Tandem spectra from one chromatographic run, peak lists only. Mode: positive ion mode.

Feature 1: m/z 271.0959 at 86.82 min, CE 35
M/Z          INTENSITY
202.9992     100
250.5343     2

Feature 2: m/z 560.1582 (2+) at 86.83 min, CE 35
M/Z          INTENSITY
526.0870     100
492.0759     28
425.0536     18
391.1348     17
323.0497     10
356.9821     9
781.0812     8
433.7067     6
203.0278     5
458.0355     4
271.0433     3
331.5610     3
365.4285     3
399.5266     3
713.0731     2

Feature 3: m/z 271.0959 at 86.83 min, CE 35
M/Z          INTENSITY
203.9969     100
203.0290     45

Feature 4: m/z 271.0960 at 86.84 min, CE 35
M/Z          INTENSITY
203.0075     100

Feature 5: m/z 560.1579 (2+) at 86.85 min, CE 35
M/Z          INTENSITY
526.0999     100
492.1931     26
391.1443     17
425.0437     15
323.1602     11
356.9949     9
781.0726     8
458.0602     6
433.5027     4
202.9996     4
399.8730     3
271.0690     3
331.7381     3
713.0626     2
434.1144     2
399.1432     2
425.6577     2

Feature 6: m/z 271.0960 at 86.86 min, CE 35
M/Z          INTENSITY
204.0088     100
202.9783     49
250.9218     2

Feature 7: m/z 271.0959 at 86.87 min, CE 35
M/Z          INTENSITY
203.0040     100

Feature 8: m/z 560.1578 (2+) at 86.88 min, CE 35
M/Z          INTENSITY
526.1151     100
492.0958     28
425.0800     18
391.0090     16
323.1163     9
781.1332     8
356.9622     7
458.1052     5
203.0817     4
399.6968     4
433.3365     3
271.0654     3
331.6567     3
434.0630     2
365.6633     2

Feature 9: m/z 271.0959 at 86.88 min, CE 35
M/Z          INTENSITY
203.9826     100
203.0248     48

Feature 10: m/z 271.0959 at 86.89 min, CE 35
M/Z          INTENSITY
202.9734     100
250.5083     3

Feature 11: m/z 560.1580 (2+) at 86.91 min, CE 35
M/Z          INTENSITY
526.1344     100
492.0613     26
424.9933     20
391.0287     17
357.0264     11
323.1175     10
781.1429     8
399.6234     6
458.0372     4
203.0733     4
331.4986     3
271.0484     3
433.9071     3
713.0200     3
365.2866     2
425.7801     2
492.6913     2

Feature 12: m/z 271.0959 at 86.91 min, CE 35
M/Z          INTENSITY
203.9964     100
203.0128     46

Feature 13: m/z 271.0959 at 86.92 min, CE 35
M/Z          INTENSITY
202.9960     100
250.5406     2

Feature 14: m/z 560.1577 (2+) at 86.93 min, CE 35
M/Z          INTENSITY
526.0538     100
492.2340     27
425.0823     24
391.1690     18
323.1536     13
357.1424     12
781.1241     11
526.7737     11
433.6911     6
458.1661     5
202.9985     5
399.3373     5
331.6810     4
713.1315     3
365.5249     3
400.2970     3
491.5895     3
271.1065     3

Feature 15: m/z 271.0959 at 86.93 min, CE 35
M/Z          INTENSITY
204.0183     100
202.9800     48

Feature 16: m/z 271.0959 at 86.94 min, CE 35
M/Z          INTENSITY
202.9906     100

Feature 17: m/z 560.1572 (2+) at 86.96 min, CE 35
M/Z          INTENSITY
526.1212     100
492.1266     27
425.0913     20
391.0380     15
357.0164     10
323.0384     8
781.0701     7
458.0314     5
399.5758     5
203.0899     5
433.7314     4
713.1389     3
271.0410     3
365.7530     3

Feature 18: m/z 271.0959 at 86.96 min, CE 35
M/Z          INTENSITY
204.0016     100
203.0075     43

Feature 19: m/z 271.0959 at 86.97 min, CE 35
M/Z          INTENSITY
202.9906     100
250.4568     2

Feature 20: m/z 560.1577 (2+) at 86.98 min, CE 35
M/Z          INTENSITY
526.1000     100
492.0223     24
425.0082     21
391.0667     16
357.0146     10
323.0887     8
458.1897     8
781.1205     7
433.6049     5
203.0149     4
492.7485     4
399.7265     4
365.6984     3
713.0502     3
331.3982     2
425.6762     2
271.0936     2

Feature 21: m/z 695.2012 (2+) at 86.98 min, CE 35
M/Z          INTENSITY
663.3578     100
676.4288     58
560.2531     45
677.6279     26
650.6242     18
559.6509     15
526.2186     14
659.5531     12
596.5994     11
493.4761     11
607.2226     10
633.6049     9
424.7545     9
381.9273     9
635.6651     9
435.7854     9
554.5322     9
662.4080     8
553.6522     8
316.1570     8
475.6522     7
224.9727     7
263.3361     7
567.4172     6
627.0278     6
426.6304     6
491.1190     6
468.8116     6
481.2693     6
593.0838     6
658.4835     6
626.2452     6
436.6896     5
532.4269     5
527.1904     5
241.3322     5

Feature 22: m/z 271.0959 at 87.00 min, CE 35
M/Z          INTENSITY
203.0183     100
250.4356     3

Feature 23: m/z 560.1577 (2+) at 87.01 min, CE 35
M/Z          INTENSITY
526.1196     100
492.0869     28
425.1562     19
391.0165     15
357.0212     10
323.1949     8
781.2479     7
433.8265     6
203.0808     5
458.0305     5
713.0806     2
271.0226     2
331.4357     2
365.5386     2

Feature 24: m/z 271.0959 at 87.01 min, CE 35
M/Z          INTENSITY
203.9662     100
203.0006     44
250.9381     2

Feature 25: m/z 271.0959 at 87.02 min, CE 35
M/Z          INTENSITY
202.9820     100
250.5111     2

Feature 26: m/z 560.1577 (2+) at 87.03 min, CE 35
M/Z          INTENSITY
526.1297     100
492.1866     31
425.0674     20
391.0809     17
323.0579     10
781.1121     8
357.0027     8
399.6099     6
433.6427     5
458.1628     5
203.0330     4
365.3326     4
713.0226     3
271.0081     3
331.8703     3

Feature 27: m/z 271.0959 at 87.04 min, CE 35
M/Z          INTENSITY
204.0014     100
203.1136     56

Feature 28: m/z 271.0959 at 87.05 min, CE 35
M/Z          INTENSITY
203.0126     100

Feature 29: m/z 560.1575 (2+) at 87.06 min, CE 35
M/Z          INTENSITY
526.1064     100
492.1073     26
424.9957     17
391.0692     17
781.0698     9
323.0773     8
357.0099     7
458.0276     4
203.0948     4
365.5625     3
331.5612     3
399.5894     3
271.0994     3
433.4868     3
713.1124     3
434.2376     2
425.6415     2

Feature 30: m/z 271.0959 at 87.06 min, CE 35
M/Z          INTENSITY
204.0000     100
203.0124     45
251.0676     3

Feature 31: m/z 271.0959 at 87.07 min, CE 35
M/Z          INTENSITY
203.0315     100
250.5098     2

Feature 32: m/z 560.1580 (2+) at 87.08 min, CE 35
M/Z          INTENSITY
526.1379     100
492.1038     23
425.2131     19
391.1600     15
323.1448     12
357.0471     9
781.1818     8
203.0189     5
331.5140     4
399.7588     4
458.0624     4
424.4951     3
433.4075     3
365.2983     3
271.0191     3
713.1055     2

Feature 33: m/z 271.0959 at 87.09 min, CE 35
M/Z          INTENSITY
204.0151     100
203.0956     51

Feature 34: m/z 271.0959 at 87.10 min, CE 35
M/Z          INTENSITY
202.9832     100
250.5556     2

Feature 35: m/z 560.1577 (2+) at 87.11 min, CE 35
M/Z          INTENSITY
526.1295     100
492.2328     26
424.9940     19
391.0197     15
357.0202     10
323.1198     9
781.0864     8
458.1197     5
203.0724     5
331.6629     4
433.6887     4
399.6066     3
713.0387     3
271.0855     3
491.4325     2
391.7090     2

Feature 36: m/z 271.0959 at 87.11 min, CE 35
M/Z          INTENSITY
203.9927     100
203.0321     47

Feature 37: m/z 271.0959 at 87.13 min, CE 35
M/Z          INTENSITY
202.9781     100
250.4666     3

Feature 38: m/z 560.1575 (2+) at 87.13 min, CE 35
M/Z          INTENSITY
526.1375     100
492.0370     27
425.0317     20
391.0814     14
323.1093     12
781.1136     10
357.0410     9
399.6703     5
433.5680     5
492.7763     4
458.3125     4
203.0833     4
331.5032     3
365.5579     3
434.2119     3
713.0947     2
457.6882     2
391.7117     2
270.9991     2

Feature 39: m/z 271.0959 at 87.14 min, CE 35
M/Z          INTENSITY
204.0100     100
203.0117     45
251.0000     3

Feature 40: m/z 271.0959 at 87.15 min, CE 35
M/Z          INTENSITY
203.0084     100
250.4936     2

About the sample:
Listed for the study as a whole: Petroselinum crispum, blank sample
MS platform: LTQ-FT (Thermo Fisher Scientific)
Sample: treatment: cultivation shelf grown, 34S labeled; cultivar: Paramount; tissue: shoot; organism: Petroselinum crispum
Dataset: LC-MS analysis of parsley
Accession: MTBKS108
